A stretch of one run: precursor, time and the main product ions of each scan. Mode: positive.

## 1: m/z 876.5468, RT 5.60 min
671.502/10 693.481/140 807.508/7 817.477/125 876.545/1000

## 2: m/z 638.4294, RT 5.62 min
88.114/253 335.176/23 453.124/22 509.184/85 565.248/46 621.308/417 638.433/1000

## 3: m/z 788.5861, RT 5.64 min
184.072/215 730.533/1000 788.587/746

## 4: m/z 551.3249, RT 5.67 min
327.074/202 383.140/308 439.203/722 446.370/29 469.324/30 469.351/40 495.265/399 495.314/41 551.325/1000

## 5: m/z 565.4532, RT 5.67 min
59.063/170 88.110/29 149.097/19 175.144/21 191.147/21 373.307/30 429.370/361 476.314/45 489.386/355 489.404/278 505.438/198 565.455/1000

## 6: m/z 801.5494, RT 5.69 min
203.143/92 219.174/1000 728.460/111 784.520/397 801.547/537

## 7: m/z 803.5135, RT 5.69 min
219.174/1000 220.178/855 221.180/253 620.471/80 730.469/59 744.462/87 786.528/373

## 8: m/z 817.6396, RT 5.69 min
184.074/171 217.160/53 219.174/155 576.268/54 688.398/62 730.533/1000 744.462/62 759.564/153 817.651/70

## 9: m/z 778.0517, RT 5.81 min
184.073/960 542.473/108 595.470/176 666.474/287 669.479/248 703.570/740 719.467/93 725.552/1000 726.559/257 727.555/77 756.553/545 757.557/863 758.559/628 778.047/439

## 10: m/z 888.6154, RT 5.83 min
184.073/87 627.534/52 628.535/309 830.566/1000

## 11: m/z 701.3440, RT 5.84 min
184.077/1000 550.414/122 684.472/46 684.511/182

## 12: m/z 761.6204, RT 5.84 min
184.074/269 703.569/1000

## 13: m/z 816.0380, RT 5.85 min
184.073/202 619.460/40 645.480/72 646.487/49 743.452/49 757.548/132 802.531/267 803.536/255 806.564/561 807.565/1000 808.570/408 816.045/218

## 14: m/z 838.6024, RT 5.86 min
184.073/113 780.549/1000 838.599/219

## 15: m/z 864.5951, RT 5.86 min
184.073/109 806.565/1000 864.600/399

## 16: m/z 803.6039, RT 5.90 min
184.074/736 219.175/60 220.178/50 413.265/1000 598.490/66 619.469/151 620.470/856 743.460/102 744.462/980 744.552/67 745.553/875 778.529/105 782.566/755 783.568/712

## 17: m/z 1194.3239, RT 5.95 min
621.476/19 645.482/19 745.471/31 751.572/18 769.474/29 778.530/153 779.523/18 802.530/76 803.533/27 804.548/271 805.552/24 828.547/212 829.542/38 1194.313/1000

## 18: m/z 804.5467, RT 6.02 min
146.981/12 184.073/11 599.498/22 621.481/133 745.472/162 804.545/1000

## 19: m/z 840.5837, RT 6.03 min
184.073/142 782.564/936 840.587/1000

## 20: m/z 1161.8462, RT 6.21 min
184.073/111 758.563/558 759.566/293 781.546/50 782.564/1000 783.567/554

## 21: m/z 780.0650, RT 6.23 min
184.073/502 185.076/72 597.481/46 721.469/64 758.560/723 759.567/1000 760.570/530

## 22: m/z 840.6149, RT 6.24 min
184.073/112 782.565/1000 840.610/314

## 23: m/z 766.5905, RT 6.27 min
184.073/838 579.528/83 580.534/139 581.539/461 623.500/81 624.499/101 625.508/1000 758.562/573

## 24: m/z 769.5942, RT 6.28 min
579.530/119 580.534/1000 752.547/83 758.564/87

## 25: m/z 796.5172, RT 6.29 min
162.955/84 184.072/992 579.531/106 580.534/332 607.554/56 737.448/1000 761.579/46 782.549/57

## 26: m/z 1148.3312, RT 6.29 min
721.470/86 758.567/631 780.545/1000 1148.331/476

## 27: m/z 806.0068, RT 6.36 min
184.072/591 185.074/59 621.484/45 746.480/66 747.473/57 780.541/82 781.551/89 784.581/665 785.582/1000 786.587/404

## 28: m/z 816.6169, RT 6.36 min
184.072/136 758.563/1000 816.614/310

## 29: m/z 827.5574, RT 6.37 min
184.071/112 478.327/45 504.345/92 526.324/75 599.500/155 686.430/118 740.507/123 768.453/11 769.556/11 769.594/23 782.571/69 808.562/35 820.571/71 827.547/1000

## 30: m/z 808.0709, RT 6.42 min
184.073/1000 624.501/66 748.494/85 784.581/104 785.583/98 806.562/116 808.068/69

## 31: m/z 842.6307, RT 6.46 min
184.073/112 659.495/48 783.489/57 784.578/1000 842.627/174

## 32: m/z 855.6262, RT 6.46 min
184.073/156 672.503/67 796.490/67 796.570/77 797.583/1000 855.630/529

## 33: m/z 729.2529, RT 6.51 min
184.075/1000 664.408/118

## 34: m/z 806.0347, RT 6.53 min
184.072/793 185.075/63 623.484/71 746.479/44 747.488/101 780.556/94 781.542/62 784.580/1000 785.584/861 786.584/439 796.578/412 797.585/594 798.589/273

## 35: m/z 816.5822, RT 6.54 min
184.073/158 758.561/308 808.575/15 816.582/1000

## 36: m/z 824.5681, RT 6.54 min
184.073/514 185.076/56 647.498/49 759.478/40 765.465/47 766.564/1000 796.570/76 797.584/55 818.557/227

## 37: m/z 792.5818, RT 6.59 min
184.073/189 651.530/17 734.564/189 792.584/1000

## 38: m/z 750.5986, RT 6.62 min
184.073/280 387.287/46 609.521/1000

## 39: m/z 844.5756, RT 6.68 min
184.073/404 185.074/46 661.522/95 760.581/176 761.584/1000 785.501/127 786.595/518 832.579/79 832.619/42 834.593/265 835.600/677 836.602/646 837.607/222

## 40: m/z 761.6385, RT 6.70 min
125.001/93 184.073/1000 185.075/421 759.156/131

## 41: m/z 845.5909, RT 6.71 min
184.073/159 673.512/113 762.589/53 787.599/67 797.502/159 834.594/1000 835.599/68 837.600/65 845.594/366

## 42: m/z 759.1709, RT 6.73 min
184.073/1000 185.077/78

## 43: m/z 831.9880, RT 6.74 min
184.073/459 185.074/49 810.596/604 811.598/1000 812.600/460

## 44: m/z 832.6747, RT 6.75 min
184.073/227 627.533/88 649.513/1000 773.504/1000 810.598/85 811.598/223 812.604/199 813.601/65

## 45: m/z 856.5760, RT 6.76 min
651.531/15 673.511/144 797.503/170 856.577/1000

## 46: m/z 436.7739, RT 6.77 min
323.215/45 367.190/1000 436.775/652

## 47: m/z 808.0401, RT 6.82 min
184.072/470 185.075/52 786.597/552 787.598/1000 788.604/378

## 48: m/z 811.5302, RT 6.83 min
125.001/87 184.073/1000 185.076/340 809.011/165

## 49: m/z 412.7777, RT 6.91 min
319.194/1000 323.225/82 412.776/429

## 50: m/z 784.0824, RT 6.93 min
184.073/1000 185.077/119 628.533/53

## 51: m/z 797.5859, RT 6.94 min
184.073/617 625.513/103 628.533/209 749.506/138 786.596/1000

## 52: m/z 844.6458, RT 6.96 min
184.073/105 786.596/1000 844.647/217

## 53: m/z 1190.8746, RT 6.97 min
184.072/71 259.169/41 749.506/46 786.595/685 787.599/306 788.590/38 808.576/766 809.580/340 810.592/76 1117.680/45 1173.763/35 1190.870/1000

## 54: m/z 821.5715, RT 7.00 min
184.073/538 625.512/67 649.514/174 651.533/64 749.504/97 763.596/84 773.506/176 786.581/61 786.607/109 808.579/536 809.578/295 810.595/1000 811.595/53 812.608/107

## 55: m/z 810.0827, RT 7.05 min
184.073/1000 604.538/40 626.517/130 750.511/152 786.596/62 787.597/57 808.572/83 810.086/44

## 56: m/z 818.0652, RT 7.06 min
184.072/312 506.350/71 507.368/51 526.338/39 574.520/36 759.540/49 787.608/38 801.616/45 806.546/36 809.583/40 812.591/30 812.611/99 813.663/55 818.070/1000

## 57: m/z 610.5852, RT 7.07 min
59.063/221 264.266/19 311.258/22 312.261/40 313.265/30 337.275/17 338.277/38 339.278/35 534.525/43 552.534/17 575.488/159 593.503/38 610.582/1000

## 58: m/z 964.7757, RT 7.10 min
413.265/188 574.513/1000 964.787/612

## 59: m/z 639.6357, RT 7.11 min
88.114/461 264.269/58 534.522/173 552.536/95 622.410/27 639.636/1000

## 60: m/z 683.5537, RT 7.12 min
132.136/51 269.226/43 293.226/53 294.229/54 311.237/101 312.244/97 337.273/1000 338.276/787 361.274/144 362.276/185 385.273/92 386.275/131 648.502/839 666.512/719

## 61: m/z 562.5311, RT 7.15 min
88.114/21 133.085/50 177.115/25 195.123/210 201.092/48 282.273/35 363.305/22 377.323/30 517.459/449 527.445/146 545.456/119 562.539/1000

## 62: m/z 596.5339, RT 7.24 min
249.183/78 277.177/133 297.241/75 299.256/321 311.259/224 325.273/211 337.273/326 339.288/71 463.417/134 519.476/900 529.456/74 547.468/610 561.482/1000 579.496/723

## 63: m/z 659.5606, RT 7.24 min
201.163/53 267.212/72 268.213/70 285.221/104 286.225/92 337.272/162 338.276/172 339.289/802 340.292/1000 359.258/138 360.260/183 624.503/433 642.514/700

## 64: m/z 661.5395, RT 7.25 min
268.213/31 337.271/49 339.287/176 340.290/253 341.295/290 342.300/153 360.259/43 361.262/79 362.275/35 363.283/45 626.484/28 626.512/179 644.519/254 661.541/1000

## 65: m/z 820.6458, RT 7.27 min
184.073/171 762.595/1000

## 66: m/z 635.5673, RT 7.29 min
335.259/95 336.261/124 337.274/459 338.278/567 339.290/140 340.292/148 600.505/1000 618.516/823

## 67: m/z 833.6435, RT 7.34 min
650.516/10 650.579/115 774.570/204 833.642/1000

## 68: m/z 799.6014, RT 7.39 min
184.073/1000 391.282/49 392.288/51 627.530/66 751.523/72 788.613/706 799.590/219

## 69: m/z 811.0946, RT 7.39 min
146.981/74 184.073/1000 605.548/151 627.529/510 628.531/55 751.521/596 752.525/138 788.612/126 811.097/268

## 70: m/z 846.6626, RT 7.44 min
184.073/103 788.612/1000 846.660/270

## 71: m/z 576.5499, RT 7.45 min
59.063/10 89.062/26 133.085/55 151.100/12 177.112/26 195.123/254 277.216/13 363.305/19 377.328/34 531.443/11 559.384/54 576.551/1000

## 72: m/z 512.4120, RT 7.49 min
89.064/34 133.084/81 177.112/44 221.142/26 256.258/29 283.262/80 327.200/405 452.368/17 495.387/114 495.468/25 512.412/1000

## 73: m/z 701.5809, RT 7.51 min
59.063/117 59.085/6 184.072/9 311.162/9 369.365/6 427.299/8 577.510/7 616.493/78 621.401/7 666.514/8 684.440/6 684.530/19 689.518/22 701.576/1000

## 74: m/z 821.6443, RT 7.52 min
638.581/115 762.573/212 763.602/45 821.645/1000

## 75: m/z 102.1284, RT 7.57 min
58.068/30 60.048/463 60.085/386 102.129/1000

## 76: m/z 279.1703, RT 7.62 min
88.114/41 98.977/1000 149.024/515 158.997/327 159.033/820 201.047/203 205.087/42 219.053/179 219.090/234

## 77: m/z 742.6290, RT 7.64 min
100.113/319 352.357/126 373.208/54 469.345/101 537.490/35 579.531/49 641.508/475 682.487/37 683.516/39 689.521/39 699.482/34 707.508/59 707.574/84 742.638/1000

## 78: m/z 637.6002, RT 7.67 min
337.273/312 338.277/354 339.289/342 340.293/386 602.519/1000 620.529/279

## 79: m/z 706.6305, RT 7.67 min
88.076/27 88.114/410 184.078/45 565.555/316 706.626/1000

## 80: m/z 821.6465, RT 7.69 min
184.073/18 638.582/121 762.570/205 763.594/91 821.646/1000

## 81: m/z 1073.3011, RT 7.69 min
281.052/68 282.069/48 341.022/30 355.070/134 371.108/31 372.104/59 429.092/42 430.091/126 445.109/34 446.119/34 503.118/27 1038.258/105 1038.282/26 1073.295/1000

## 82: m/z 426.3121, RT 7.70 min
86.095/52 100.111/90 104.105/81 118.920/132 162.948/905 166.061/58 184.075/107 222.015/202 222.028/65 264.269/783 285.688/143 338.194/62 411.316/69 417.313/1000

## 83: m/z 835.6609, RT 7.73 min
652.597/113 776.589/214 835.659/1000

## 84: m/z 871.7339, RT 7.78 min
184.073/156 813.680/1000 871.732/186

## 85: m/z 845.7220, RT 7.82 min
184.073/250 758.560/129 786.564/121 787.600/620 787.661/1000

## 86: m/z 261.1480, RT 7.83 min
98.978/922 102.135/95 141.007/447 141.047/447 159.038/356 178.088/126 200.051/865 201.066/1000 201.127/400

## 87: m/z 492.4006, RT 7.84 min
100.113/46 102.129/1000 307.109/45 363.172/83 419.230/45 475.294/113 492.401/631

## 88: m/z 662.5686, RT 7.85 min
271.241/41 289.252/67 313.272/44 337.272/120 339.288/570 363.287/257 365.305/46 627.529/784 645.540/472 662.566/1000

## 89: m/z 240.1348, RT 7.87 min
84.083/51 85.042/368 127.087/802 149.024/109 154.084/42 155.117/56 163.075/57 180.978/75 198.088/47 198.111/63 240.135/1000

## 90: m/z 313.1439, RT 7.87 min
91.056/720 149.025/1000 205.084/289 313.141/427

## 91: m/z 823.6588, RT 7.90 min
640.596/101 764.586/222 823.658/1000

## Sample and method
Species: Rattus norvegicus
Strain: low responder to training (LRT)
Sex: Female
Time: 106 week of age
Treatment: untrained control
Material: plasma
Method: RP LC-QTOF
Data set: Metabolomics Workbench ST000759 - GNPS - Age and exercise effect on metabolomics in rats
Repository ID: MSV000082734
